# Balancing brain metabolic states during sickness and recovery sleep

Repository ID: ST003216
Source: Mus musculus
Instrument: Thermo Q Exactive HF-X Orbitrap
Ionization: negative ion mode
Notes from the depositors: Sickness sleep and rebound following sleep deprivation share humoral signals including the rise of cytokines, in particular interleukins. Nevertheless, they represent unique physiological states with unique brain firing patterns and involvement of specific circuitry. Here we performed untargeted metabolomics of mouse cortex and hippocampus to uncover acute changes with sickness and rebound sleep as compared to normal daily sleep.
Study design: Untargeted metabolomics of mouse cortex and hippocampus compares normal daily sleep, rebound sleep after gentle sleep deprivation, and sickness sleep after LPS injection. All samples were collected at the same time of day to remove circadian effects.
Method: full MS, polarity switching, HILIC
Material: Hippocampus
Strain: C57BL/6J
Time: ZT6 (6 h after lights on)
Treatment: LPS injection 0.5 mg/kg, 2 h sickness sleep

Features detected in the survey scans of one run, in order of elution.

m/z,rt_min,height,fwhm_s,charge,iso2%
236.106,1.79,6.1e5,6,-,-
180.019,1.79,5.7e5,7,-,-
172.098,1.79,4.9e5,6,-,-
173.118,1.79,4.3e5,4,-,-
580.326,1.79,4.0e5,7,-,-
554.310,1.79,4.0e5,4,-,-
165.056,1.79,4.0e5,7,-,-
492.310,1.79,3.6e5,7,-,-
407.220,1.79,3.3e5,6,-,-
87.045,1.80,4.6e6,46,-,-
85.029,1.80,3.2e6,23,-,-
152.535,1.80,2.3e6,3,-,-
135.045,1.80,1.1e6,6,-,-
143.071,1.80,9.7e5,8,-,-
159.103,1.80,7.7e5,4,-,-
186.113,1.80,7.3e5,7,-,-
185.082,1.80,6.2e5,12,-,-
297.134,1.80,5.3e5,4,-,-
99.045,1.80,4.7e5,19,-,-
99.009,1.80,3.7e5,22,-,-
125.061,1.80,3.6e5,19,-,-
157.050,1.80,3.3e5,12,-,-
73.029,1.82,2.8e6,18,-,-
123.056,1.82,1.3e6,6,-,-
306.076,1.82,1.2e6,4,-,-
103.040,1.82,1.2e6,4,-,-
244.119,1.82,7.6e5,12,-,-
201.113,1.82,7.3e5,4,-,-
130.051,1.82,7.1e5,4,-,-
156.066,1.82,5.5e5,6,-,-
170.082,1.82,5.1e5,4,-,-
88.040,1.82,4.9e5,10,-,-
143.035,1.82,4.6e5,6,-,-
159.066,1.82,3.9e5,7,-,-
226.108,1.82,3.8e5,6,-,-
137.035,1.82,3.6e5,7,-,-
173.045,1.82,3.4e5,6,-,-
163.062,1.84,1.3e6,4,-,-
78.959,1.84,1.2e6,24,-,-
148.052,1.84,8.6e5,7,-,-
187.097,1.84,7.6e5,8,-,-
150.004,1.84,7.5e5,4,-,-
136.051,1.84,6.0e5,7,-,-
122.036,1.84,4.8e5,6,-,-
130.041,1.84,4.1e5,6,-,-
105.046,1.84,3.3e5,8,-,-
108.020,1.84,3.3e5,7,-,-
107.036,1.86,3.8e6,4,-,-
132.057,1.86,2.1e6,4,-,-
188.093,1.86,1.9e6,6,1,-
121.052,1.86,1.4e6,7,-,-
145.052,1.86,1.0e6,3,-,-
133.052,1.86,8.3e5,4,-,-
131.036,1.86,6.7e5,4,-,-
173.083,1.86,6.1e5,6,-,-
134.036,1.86,6.0e5,3,-,-
147.067,1.86,5.7e5,3,-,-
237.091,1.86,5.4e5,7,-,-
177.078,1.86,5.3e5,4,-,-
118.041,1.86,5.0e5,6,-,-
120.057,1.86,4.7e5,9,-,-
150.067,1.86,4.2e5,9,-,-
172.063,1.86,3.5e5,4,-,-
162.067,1.86,3.2e5,7,-,-
123.022,1.88,3.6e6,6,1,-
169.098,1.88,3.5e6,7,1,-
96.969,1.88,2.8e6,53,-,-
156.946,1.88,1.6e6,9,-,-
101.024,1.88,8.3e5,29,-,-
140.072,1.88,4.2e5,15,-,-
138.019,1.90,3.5e6,9,-,-
170.997,1.90,1.5e6,7,-,-
166.994,1.90,1.3e6,46,-,-
102.056,1.90,1.1e6,22,-,-
242.103,1.90,7.1e5,10,-,-
147.030,1.90,4.4e5,13,-,-
189.077,1.90,4.0e5,15,-,-
215.092,1.90,3.6e5,15,-,-
171.066,1.92,8.0e5,9,-,-
234.923,1.92,6.8e5,9,-,-
86.975,1.92,4.4e5,10,-,-
112.051,1.94,1.6e6,5,-,-
143.108,1.95,3.8e6,10,-,-
77.013,1.97,8.0e5,4,-,-
75.003,1.97,6.6e5,3,-,-
377.142,1.97,5.7e5,17,-,-
166.993,1.99,1.5e6,61,-,-
172.958,2.01,7.8e5,13,-,-
73.029,2.03,2.9e6,6,-,-
143.107,2.05,3.8e6,9,-,-
138.019,2.05,3.7e6,6,-,-
93.034,2.07,4.9e6,34,-,-
84.009,2.07,2.2e6,26,-,-
73.029,2.12,2.7e6,8,-,-
166.051,2.14,4.2e5,29,-,-
96.969,2.16,1.9e6,11,-,-
89.024,2.22,2.6e6,8,-,-
123.902,2.22,5.6e5,17,-,-
143.108,2.23,3.7e6,4,-,-
84.009,2.23,2.3e6,36,-,-
